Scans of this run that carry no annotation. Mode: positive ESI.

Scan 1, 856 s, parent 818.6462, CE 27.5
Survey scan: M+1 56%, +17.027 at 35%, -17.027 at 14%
# Product m/z | Height (%)
86.0969 | 7
91.9522 | 25
143.0888 | 6
184.0740 | 100
431.8026 | 6
590.2796 | 6
656.2311 | 7
818.6501 | 77

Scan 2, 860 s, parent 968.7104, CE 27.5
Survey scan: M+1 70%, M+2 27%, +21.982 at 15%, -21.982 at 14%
# Product m/z | Height (%)
81.0707 | 17
91.9505 | 100
186.1153 | 22
219.1754 | 39
331.7932 | 18
387.2906 | 57
592.9918 | 22
641.5369 | 19
737.9434 | 21

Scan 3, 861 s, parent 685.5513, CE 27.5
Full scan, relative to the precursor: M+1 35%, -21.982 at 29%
# Product m/z | Height (%)
50.0285 | 40
56.0229 | 44
91.9486 | 100
182.9515 | 64
345.8895 | 61
347.2407 | 67
484.0556 | 60

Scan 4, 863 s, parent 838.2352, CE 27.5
# Product m/z | Height (%)
91.9499 | 25
119.8845 | 6
119.9753 | 6
146.9830 | 8
184.0739 | 100
430.7291 | 8
737.5081 | 7

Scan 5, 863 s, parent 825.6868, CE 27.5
# Product m/z | Height (%)
86.0972 | 4
184.0739 | 100
185.0772 | 10

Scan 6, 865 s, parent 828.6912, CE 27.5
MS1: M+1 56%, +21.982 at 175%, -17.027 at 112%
# Product m/z | Height (%)
60.0449 | 6
91.0691 | 3
91.9521 | 16
108.9919 | 4
184.0740 | 100
213.8856 | 4
256.1856 | 4
282.2780 | 7
299.7741 | 4
300.2898 | 8
364.3723 | 5
648.6351 | 20

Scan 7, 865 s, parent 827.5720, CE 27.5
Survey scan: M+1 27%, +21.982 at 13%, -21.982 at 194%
# Product m/z | Height (%)
91.9481 | 30
91.9541 | 42
99.8877 | 15
119.9396 | 17
139.0617 | 14
164.8211 | 15
167.9810 | 27
184.0738 | 76
185.0768 | 26
185.9910 | 20
382.2812 | 16
538.0718 | 19
827.5781 | 100

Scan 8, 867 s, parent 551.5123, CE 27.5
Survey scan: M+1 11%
# Product m/z | Height (%)
57.0704 | 82
71.0858 | 83
81.0703 | 70
83.0856 | 64
85.1015 | 77
88.9358 | 41
91.9497 | 100
95.0858 | 67
107.0497 | 49
109.1015 | 65
149.8229 | 46
150.0632 | 47
172.9912 | 47
239.2386 | 47
310.0488 | 45
551.5058 | 87

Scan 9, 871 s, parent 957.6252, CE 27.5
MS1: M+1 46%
# Product m/z | Height (%)
91.9485 | 42
91.9548 | 39
115.8589 | 17
146.9826 | 26
148.8243 | 15
270.7380 | 17
327.2252 | 16
358.1920 | 17
638.5845 | 100
762.5735 | 64

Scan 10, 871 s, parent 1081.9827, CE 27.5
# Product m/z | Height (%)
91.9490 | 98
91.9537 | 100
358.7311 | 84
387.2126 | 77
554.2781 | 82
722.2498 | 86

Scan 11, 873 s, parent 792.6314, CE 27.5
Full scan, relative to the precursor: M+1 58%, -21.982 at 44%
# Product m/z | Height (%)
66.9536 | 4
91.9481 | 7
91.9542 | 12
128.9271 | 5
184.0740 | 49
206.8673 | 5
375.9665 | 6
792.6350 | 100

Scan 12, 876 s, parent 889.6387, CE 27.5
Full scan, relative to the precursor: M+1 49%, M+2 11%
# Product m/z | Height (%)
69.9049 | 4
70.9536 | 7
86.0969 | 18
91.9485 | 13
91.9545 | 8
146.9823 | 28
638.4841 | 6
638.5864 | 100
683.9807 | 6
762.5785 | 59
821.6542 | 14

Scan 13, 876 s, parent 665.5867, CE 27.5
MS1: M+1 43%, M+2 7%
# Product m/z | Height (%)
57.0340 | 35
57.0703 | 88
67.0545 | 62
71.0858 | 100
81.0702 | 69
85.1013 | 77
91.9482 | 63
91.9541 | 76
95.0858 | 50
97.0654 | 36
122.8803 | 34
243.3066 | 43
416.6618 | 36
421.2751 | 38
444.6565 | 40
449.9026 | 34
567.8906 | 40

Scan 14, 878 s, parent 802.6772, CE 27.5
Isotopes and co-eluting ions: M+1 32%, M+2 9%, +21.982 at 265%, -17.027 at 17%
# Product m/z | Height (%)
86.0968 | 4
91.9516 | 6
184.0740 | 100
185.0779 | 10
186.0785 | 4
622.6134 | 5

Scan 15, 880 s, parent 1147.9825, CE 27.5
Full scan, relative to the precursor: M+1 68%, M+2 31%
# Product m/z | Height (%)
91.9477 | 20
91.9528 | 62
91.9817 | 19
376.6778 | 21
470.0024 | 23
553.4585 | 37
617.5156 | 100
910.8704 | 24

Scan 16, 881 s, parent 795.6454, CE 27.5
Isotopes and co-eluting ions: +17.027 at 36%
# Product m/z | Height (%)
86.0967 | 6
91.9500 | 19
184.0739 | 100
185.0770 | 11
190.8164 | 4
313.9064 | 4
332.2655 | 4
612.5679 | 6

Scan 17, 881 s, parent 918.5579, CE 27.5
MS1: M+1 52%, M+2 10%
# Product m/z | Height (%)
74.8870 | 10
91.9501 | 43
120.1559 | 12
178.8211 | 11
850.5781 | 100

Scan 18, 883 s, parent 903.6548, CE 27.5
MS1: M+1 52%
# Product m/z | Height (%)
64.0821 | 3
86.0966 | 21
91.9524 | 14
133.1040 | 4
146.9815 | 17
184.0740 | 5
252.7706 | 3
289.7253 | 3
296.1776 | 3
353.0388 | 3
473.3694 | 3
639.6873 | 4
652.6027 | 100
776.5943 | 68
814.8210 | 3
835.6696 | 8

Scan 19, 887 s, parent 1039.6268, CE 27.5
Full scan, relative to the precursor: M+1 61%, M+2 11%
# Product m/z | Height (%)
86.0967 | 20
91.9490 | 10
114.8463 | 5
146.9821 | 8
224.9764 | 6
366.7608 | 5
593.7501 | 5
602.4103 | 5
652.6021 | 100
776.5954 | 88
782.0030 | 6
835.6671 | 35
1018.7424 | 6

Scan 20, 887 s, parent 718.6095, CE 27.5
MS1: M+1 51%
# Product m/z | Height (%)
55.9480 | 4
91.9500 | 21
184.0742 | 100
199.9358 | 6
314.3366 | 6
534.5089 | 5
625.5203 | 5

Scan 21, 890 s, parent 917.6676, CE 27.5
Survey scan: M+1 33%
# Product m/z | Height (%)
86.0969 | 21
91.9532 | 32
111.0711 | 8
146.9829 | 12
184.0741 | 39
231.1404 | 8
402.6788 | 8
652.6010 | 100
692.1932 | 9
776.5930 | 67
835.6574 | 15
893.0965 | 8

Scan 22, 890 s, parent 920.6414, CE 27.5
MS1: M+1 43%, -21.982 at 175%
# Product m/z | Height (%)
86.0966 | 21
88.9142 | 12
91.9485 | 24
91.9543 | 26
146.9815 | 14
155.8291 | 11
563.7925 | 12
652.6033 | 100
701.0153 | 14
776.5871 | 47
779.6631 | 13
835.6700 | 14
861.7697 | 13
903.5488 | 14

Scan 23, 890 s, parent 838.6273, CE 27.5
# Product m/z | Height (%)
86.0967 | 37
87.1000 | 9
91.9483 | 3
91.9542 | 4
146.9821 | 31
147.9860 | 4
148.9865 | 4
184.0738 | 42
615.6163 | 4
653.6061 | 26
654.6086 | 41
655.6132 | 100
655.7265 | 4
778.6003 | 9
779.6030 | 42

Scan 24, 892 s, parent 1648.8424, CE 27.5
# Product m/z | Height (%)
146.9822 | 6
652.6022 | 100
653.6049 | 8
776.5952 | 70
777.5978 | 7
835.6693 | 26

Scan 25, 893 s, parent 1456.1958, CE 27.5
# Product m/z | Height (%)
146.9821 | 14
316.3068 | 15
568.4426 | 16
652.6041 | 100
776.5916 | 82

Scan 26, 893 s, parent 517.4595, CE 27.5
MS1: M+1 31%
# Product m/z | Height (%)
91.9479 | 11
91.9545 | 17
123.1160 | 4
129.9245 | 3
149.0967 | 5
209.1191 | 5
254.1094 | 4
336.1626 | 5
517.4634 | 100

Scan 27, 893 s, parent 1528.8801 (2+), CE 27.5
# Product m/z | Height (%)
210.4750 | 10
542.7518 | 12
889.8467 | 17
890.4947 | 14
893.3423 | 14
1113.6997 | 15
1199.8164 | 100
1528.8958 | 32
1680.2030 | 16
1916.8157 | 18

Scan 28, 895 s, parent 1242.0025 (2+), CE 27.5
# Product m/z | Height (%)
652.6023 | 100
653.6050 | 30
776.5950 | 96
777.5979 | 33
835.6682 | 48
836.6713 | 22

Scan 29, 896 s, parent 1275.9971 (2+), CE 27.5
# Product m/z | Height (%)
652.6026 | 90
653.6050 | 28
776.5949 | 100
777.5977 | 27
835.6690 | 66
836.6707 | 23

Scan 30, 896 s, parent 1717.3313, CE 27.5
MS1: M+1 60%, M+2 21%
# Product m/z | Height (%)
146.9820 | 4
232.2959 | 4
248.7250 | 3
652.6031 | 100
652.7112 | 6
653.6050 | 44
675.0016 | 5
685.8423 | 5
776.5969 | 70
777.6017 | 39
835.6727 | 43
836.6716 | 24
896.1942 | 6
1037.0291 | 5
1302.9362 | 6
1597.1515 | 6

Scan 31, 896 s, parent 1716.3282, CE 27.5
# Product m/z | Height (%)
131.0232 | 3
146.9820 | 5
155.3122 | 3
198.0889 | 4
357.3378 | 4
387.4376 | 4
435.4437 | 4
652.6015 | 100
652.7803 | 5
776.5950 | 87
835.6677 | 37
1700.9243 | 6

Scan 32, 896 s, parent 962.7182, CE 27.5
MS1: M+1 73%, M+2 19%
# Product m/z | Height (%)
67.0591 | 4
71.0860 | 4
81.0704 | 5
83.0857 | 4
91.9505 | 29
95.0859 | 7
97.1015 | 4
109.1017 | 5
123.1173 | 5
137.1344 | 3
142.0274 | 9
177.7982 | 3
183.0763 | 4
219.1756 | 23
279.9045 | 4
505.8839 | 4
603.5359 | 100
653.6094 | 6

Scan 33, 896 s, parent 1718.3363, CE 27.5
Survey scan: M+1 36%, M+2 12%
# Product m/z | Height (%)
146.9821 | 9
183.5647 | 8
239.3607 | 7
252.6130 | 7
364.7484 | 8
443.1879 | 8
652.6023 | 100
653.6081 | 93
654.6113 | 24
744.9545 | 10
776.5925 | 86
777.5958 | 77
778.6024 | 21
835.6675 | 40
836.6766 | 31
837.6771 | 13
954.2183 | 10
1644.1498 | 11

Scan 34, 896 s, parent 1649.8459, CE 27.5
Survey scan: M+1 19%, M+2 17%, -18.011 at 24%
# Product m/z | Height (%)
146.9822 | 10
652.6022 | 100
653.6059 | 82
654.6108 | 5
776.5950 | 67
777.5984 | 59
778.5987 | 4
835.6694 | 21
836.6710 | 23

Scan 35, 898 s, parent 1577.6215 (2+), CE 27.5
# Product m/z | Height (%)
235.7670 | 7
246.9269 | 6
250.3000 | 7
255.1947 | 9
652.6011 | 100
653.6045 | 46
776.5945 | 82
777.6020 | 50
814.8414 | 9
835.6744 | 61
836.6672 | 43
1199.8214 | 69
1200.8164 | 72
1201.8289 | 20

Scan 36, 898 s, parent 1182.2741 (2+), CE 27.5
# Product m/z | Height (%)
184.0738 | 5
215.4803 | 5
271.7721 | 6
352.0629 | 15
652.6011 | 71
653.6077 | 23
776.5969 | 75
777.5905 | 27
799.8851 | 9
835.6687 | 37
836.6851 | 13
996.7338 | 9
1199.8169 | 100
1200.8177 | 56
1511.8792 | 9
1528.8927 | 26
1529.8917 | 24
1638.2229 | 8

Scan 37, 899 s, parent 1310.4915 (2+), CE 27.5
# Product m/z | Height (%)
323.5778 | 8
352.6246 | 7
652.6022 | 99
653.6075 | 30
764.9474 | 10
776.5952 | 100
777.5992 | 33
835.6640 | 60
836.6761 | 24
1764.7792 | 12

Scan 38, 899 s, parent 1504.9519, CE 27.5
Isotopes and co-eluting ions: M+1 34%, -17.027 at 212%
# Product m/z | Height (%)
126.0554 | 23
138.0556 | 20
138.7125 | 12
144.0662 | 18
186.0764 | 67
187.0810 | 11
204.0873 | 100
205.0906 | 37
214.7721 | 12
226.9021 | 11
264.2709 | 52
265.2725 | 36
266.2756 | 16
373.3321 | 11
528.7433 | 11
550.0198 | 11
839.9410 | 11
956.8127 | 12

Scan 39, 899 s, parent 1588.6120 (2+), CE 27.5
# Product m/z | Height (%)
277.3372 | 6
280.0975 | 6
335.5400 | 6
348.1201 | 7
462.8498 | 8
652.6014 | 100
653.6088 | 51
682.2187 | 8
776.5933 | 91
777.5996 | 40
835.6720 | 63
836.6733 | 35
837.6700 | 10
872.4477 | 8
928.2972 | 9

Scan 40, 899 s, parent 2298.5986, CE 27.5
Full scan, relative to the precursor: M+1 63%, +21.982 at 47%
# Product m/z | Height (%)
184.0741 | 100
361.2546 | 14
366.6127 | 11
475.5672 | 16
570.6753 | 16
652.5963 | 22
653.6094 | 25
836.3817 | 15
861.2781 | 15
1522.9755 | 18
1969.6110 | 17
2165.4365 | 17

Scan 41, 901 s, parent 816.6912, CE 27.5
# Product m/z | Height (%)
86.0966 | 3
184.0740 | 100
185.0775 | 8
186.0783 | 6

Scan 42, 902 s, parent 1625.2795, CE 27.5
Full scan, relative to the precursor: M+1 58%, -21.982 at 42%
# Product m/z | Height (%)
146.9817 | 31
184.0739 | 17
626.5897 | 34
627.5904 | 30
628.5985 | 21
629.5507 | 24
652.6031 | 100
653.6046 | 43
654.6078 | 22
750.5831 | 33
751.5848 | 20
752.5884 | 15
753.5426 | 19
776.5901 | 59
777.6042 | 28
778.6039 | 16
811.6592 | 15
835.6680 | 19

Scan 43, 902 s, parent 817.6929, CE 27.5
# Product m/z | Height (%)
86.0967 | 4
184.0740 | 100
185.0775 | 14
186.0787 | 4

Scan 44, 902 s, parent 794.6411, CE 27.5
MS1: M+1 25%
# Product m/z | Height (%)
86.0967 | 5
91.9495 | 8
184.0739 | 100
185.0773 | 6
186.0786 | 4
264.2693 | 5

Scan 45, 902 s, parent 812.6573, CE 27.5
# Product m/z | Height (%)
71.0857 | 3
86.0967 | 31
91.9528 | 3
146.9822 | 100
184.0739 | 35
469.2683 | 5
607.5677 | 20
629.5429 | 26
753.5426 | 9

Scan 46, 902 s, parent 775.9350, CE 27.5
# Product m/z | Height (%)
91.0578 | 6
91.9533 | 10
149.0444 | 5
167.0557 | 12
184.0740 | 100
185.0777 | 11
221.0858 | 5
225.0444 | 16
226.0436 | 7
227.0413 | 6
239.0964 | 22
240.0962 | 18
241.0918 | 15
299.0630 | 11
300.0631 | 8
301.0608 | 9
352.0614 | 9
436.7686 | 4

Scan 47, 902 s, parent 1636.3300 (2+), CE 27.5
# Product m/z | Height (%)
254.6672 | 16
342.6839 | 17
652.6034 | 79
653.6097 | 29
704.3649 | 23
750.5779 | 59
776.6023 | 100
777.5948 | 44
809.6548 | 26
835.6664 | 81
836.6659 | 31
1364.4596 | 23
1570.9396 | 26

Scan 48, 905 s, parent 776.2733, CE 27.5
# Product m/z | Height (%)
91.9497 | 22
120.8937 | 6
146.9821 | 7
167.0563 | 15
184.0741 | 100
185.0774 | 8
227.0421 | 8
239.0963 | 20
241.0943 | 12
299.0637 | 8
352.0594 | 12
388.7636 | 6
398.3689 | 7
543.2221 | 7
652.6041 | 30

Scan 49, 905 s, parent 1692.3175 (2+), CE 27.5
# Product m/z | Height (%)
626.5830 | 59
627.5929 | 46
653.6077 | 56
733.0217 | 30
750.5808 | 100
751.5876 | 80
776.6002 | 58
777.6086 | 44
809.6518 | 54
810.6524 | 58
835.6700 | 41
836.6779 | 44
987.8826 | 31
1180.8315 | 31
1995.4891 | 42
2225.6428 | 40
3281.9448 | 50
3352.1555 | 40

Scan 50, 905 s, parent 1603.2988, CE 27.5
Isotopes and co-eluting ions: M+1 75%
# Product m/z | Height (%)
115.6546 | 4
116.1295 | 4
118.5481 | 4
145.1492 | 5
149.2232 | 4
177.0758 | 5
182.1967 | 5
184.0738 | 100
185.0777 | 11
208.3618 | 5
260.0924 | 6
626.5883 | 13
627.5909 | 9
750.5901 | 14
784.1627 | 7
884.2267 | 7
1206.7198 | 8
1426.6382 | 9

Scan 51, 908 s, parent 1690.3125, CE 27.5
# Product m/z | Height (%)
119.4965 | 15
121.3253 | 16
125.0519 | 16
138.3036 | 17
144.7477 | 20
149.3538 | 21
163.8007 | 20
238.0141 | 23
289.6891 | 28
575.7789 | 28
626.5913 | 100
652.6028 | 97
750.5789 | 64
751.5842 | 38
776.5947 | 50
809.6627 | 56

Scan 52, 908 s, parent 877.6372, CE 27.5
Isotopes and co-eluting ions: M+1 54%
# Product m/z | Height (%)
86.0966 | 26
91.9525 | 4
146.9822 | 17
184.0738 | 31
626.5866 | 100
750.5793 | 66
809.6526 | 15

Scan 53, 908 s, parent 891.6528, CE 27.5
# Product m/z | Height (%)
86.0967 | 41
91.9485 | 14
146.9820 | 36
184.0741 | 62
185.0772 | 12
212.1712 | 12
457.3430 | 10
504.7379 | 11
626.5881 | 100
750.5786 | 71
750.6982 | 15
764.5697 | 13
809.6530 | 12
815.9203 | 12

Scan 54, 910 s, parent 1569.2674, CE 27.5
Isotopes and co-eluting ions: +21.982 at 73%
# Product m/z | Height (%)
114.3651 | 4
140.0483 | 4
165.3257 | 5
184.0739 | 100
191.5756 | 5
192.4605 | 5
227.7720 | 6
263.0015 | 6
435.8788 | 7
750.5840 | 11
1113.2867 | 8

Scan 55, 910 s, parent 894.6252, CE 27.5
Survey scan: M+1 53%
# Product m/z | Height (%)
86.0967 | 24
91.9473 | 13
91.9535 | 45
146.9826 | 18
184.0739 | 100
185.0775 | 30
186.0775 | 7
356.6672 | 7
398.7526 | 7
505.9491 | 7
626.5875 | 67
750.5829 | 43
809.6496 | 19
826.5718 | 79

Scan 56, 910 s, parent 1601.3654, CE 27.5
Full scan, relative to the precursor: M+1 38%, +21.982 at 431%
# Product m/z | Height (%)
174.1192 | 5
181.6902 | 7
184.0738 | 100
283.7562 | 6
294.4395 | 7
306.5268 | 8
582.5047 | 9
626.5874 | 20
627.5916 | 15
750.5764 | 17
962.9482 | 9
1336.5961 | 11
1493.8033 | 11

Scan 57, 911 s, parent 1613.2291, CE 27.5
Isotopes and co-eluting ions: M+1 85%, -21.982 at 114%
# Product m/z | Height (%)
113.1948 | 13
146.9820 | 23
151.9466 | 13
184.0730 | 37
216.3866 | 17
345.5560 | 20
626.5913 | 100
627.5912 | 36
750.5840 | 96
751.5895 | 29
809.6518 | 46
874.7776 | 27
874.9417 | 26
975.4075 | 25
1023.5368 | 23
1272.5090 | 31
1324.5762 | 27

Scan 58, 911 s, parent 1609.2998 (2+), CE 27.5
# Product m/z | Height (%)
377.5732 | 23
412.3468 | 21
626.5850 | 98
627.5923 | 42
750.5811 | 100
751.5877 | 32
809.6589 | 95
822.6296 | 29
835.6541 | 29
1068.2847 | 26
2044.6951 | 35
2141.0681 | 29
3055.7671 | 35

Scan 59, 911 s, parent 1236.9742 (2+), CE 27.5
# Product m/z | Height (%)
178.1250 | 6
232.7201 | 7
263.5602 | 7
530.7196 | 10
617.1402 | 9
626.5865 | 82
627.5914 | 18
750.5804 | 100
751.5841 | 23
809.6528 | 58
810.6566 | 24
1010.1176 | 11
1027.2203 | 11
1419.2758 | 12

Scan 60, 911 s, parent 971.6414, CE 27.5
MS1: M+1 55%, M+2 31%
# Product m/z | Height (%)
86.0968 | 17
91.9517 | 61
140.0463 | 13
142.8535 | 13
146.9823 | 21
258.3162 | 16
454.7487 | 15
652.6017 | 100
763.5171 | 16
776.5881 | 51

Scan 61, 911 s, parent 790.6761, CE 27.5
# Product m/z | Height (%)
86.0967 | 4
184.0740 | 100
185.0775 | 5
186.0787 | 3

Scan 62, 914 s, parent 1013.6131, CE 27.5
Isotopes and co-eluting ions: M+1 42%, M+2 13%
# Product m/z | Height (%)
86.0967 | 17
91.9529 | 26
131.0695 | 7
146.9819 | 9
240.8351 | 8
311.8429 | 8
626.5872 | 100
654.5542 | 25
750.5811 | 85
809.6528 | 36
841.8068 | 9
975.4711 | 10
986.7905 | 10

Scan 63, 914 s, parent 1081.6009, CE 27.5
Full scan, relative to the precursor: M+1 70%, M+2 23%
# Product m/z | Height (%)
86.0968 | 29
91.9525 | 42
394.8161 | 12
512.1680 | 11
626.5870 | 100
708.9743 | 12
750.5826 | 90
809.6512 | 32
962.2061 | 12
967.5159 | 13

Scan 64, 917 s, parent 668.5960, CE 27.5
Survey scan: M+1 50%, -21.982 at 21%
# Product m/z | Height (%)
91.9494 | 5
166.0913 | 2
184.8395 | 1
668.5974 | 100

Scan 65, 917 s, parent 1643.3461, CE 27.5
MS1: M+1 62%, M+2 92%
# Product m/z | Height (%)
145.9551 | 7
149.5590 | 5
222.5332 | 8
649.0887 | 10
832.6651 | 100
833.6693 | 63

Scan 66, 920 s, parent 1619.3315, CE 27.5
# Product m/z | Height (%)
132.2709 | 23
235.5991 | 37
266.5779 | 34
491.4140 | 44
626.5879 | 96
627.5917 | 73
750.5798 | 100
832.6710 | 49

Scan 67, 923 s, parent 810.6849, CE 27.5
# Product m/z | Height (%)
86.0967 | 26
91.9519 | 5
146.9823 | 15
184.0739 | 100
264.2694 | 25
626.5865 | 10
627.5909 | 58
751.5818 | 19

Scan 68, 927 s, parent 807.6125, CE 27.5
# Product m/z | Height (%)
67.0547 | 31
79.0545 | 28
91.9521 | 91
93.0702 | 30
184.0742 | 100
387.2897 | 88
388.2935 | 92
420.3248 | 37
421.3252 | 39
627.5931 | 44
645.6025 | 29

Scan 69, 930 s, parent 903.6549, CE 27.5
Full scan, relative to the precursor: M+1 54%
# Product m/z | Height (%)
86.0967 | 23
91.9522 | 5
146.9820 | 13
184.0741 | 19
652.6024 | 100
776.5961 | 52
835.6655 | 14

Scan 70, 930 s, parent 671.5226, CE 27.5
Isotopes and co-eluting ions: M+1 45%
# Product m/z | Height (%)
61.9337 | 5
91.9530 | 17
148.8518 | 7
183.1356 | 7
529.3836 | 14
567.4413 | 15
585.4478 | 12
615.4614 | 15
671.5271 | 100

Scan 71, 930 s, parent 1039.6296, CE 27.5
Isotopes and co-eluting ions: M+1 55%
# Product m/z | Height (%)
86.0968 | 16
91.9500 | 30
146.9820 | 9
322.3563 | 8
639.0521 | 8
652.6016 | 100
776.5930 | 65
835.6628 | 29

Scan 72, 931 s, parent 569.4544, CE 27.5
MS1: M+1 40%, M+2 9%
# Product m/z | Height (%)
91.9497 | 35
200.0143 | 9
299.2044 | 9
457.3321 | 11
512.3883 | 21
513.3887 | 19
515.0165 | 11
569.4564 | 100

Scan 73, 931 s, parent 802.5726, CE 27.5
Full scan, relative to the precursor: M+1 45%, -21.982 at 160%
# Product m/z | Height (%)
86.0967 | 4
91.9518 | 13
167.9799 | 7
184.0739 | 100
185.0778 | 12
186.0774 | 7
218.9717 | 4
426.2596 | 5
431.8440 | 5
515.9135 | 5
802.5719 | 34

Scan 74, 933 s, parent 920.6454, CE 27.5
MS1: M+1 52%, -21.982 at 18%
# Product m/z | Height (%)
86.0966 | 29
91.9527 | 32
126.1381 | 16
135.1342 | 18
136.0090 | 17
155.9116 | 14
184.0742 | 23
593.4087 | 18
652.6014 | 100
763.1219 | 20
776.5885 | 52
779.5493 | 21

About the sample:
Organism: Mus musculus
Mass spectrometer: Thermo Q Exactive Orbitrap
Treatment: dimethyl fumarate
Medium: high-fat diet
Material: blood plasma
Sample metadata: chromatography: Reversed phase; Thermo Acclaim C30 (150 x 2.1mm,3um); diet: HFD; sample source: Plasma
Data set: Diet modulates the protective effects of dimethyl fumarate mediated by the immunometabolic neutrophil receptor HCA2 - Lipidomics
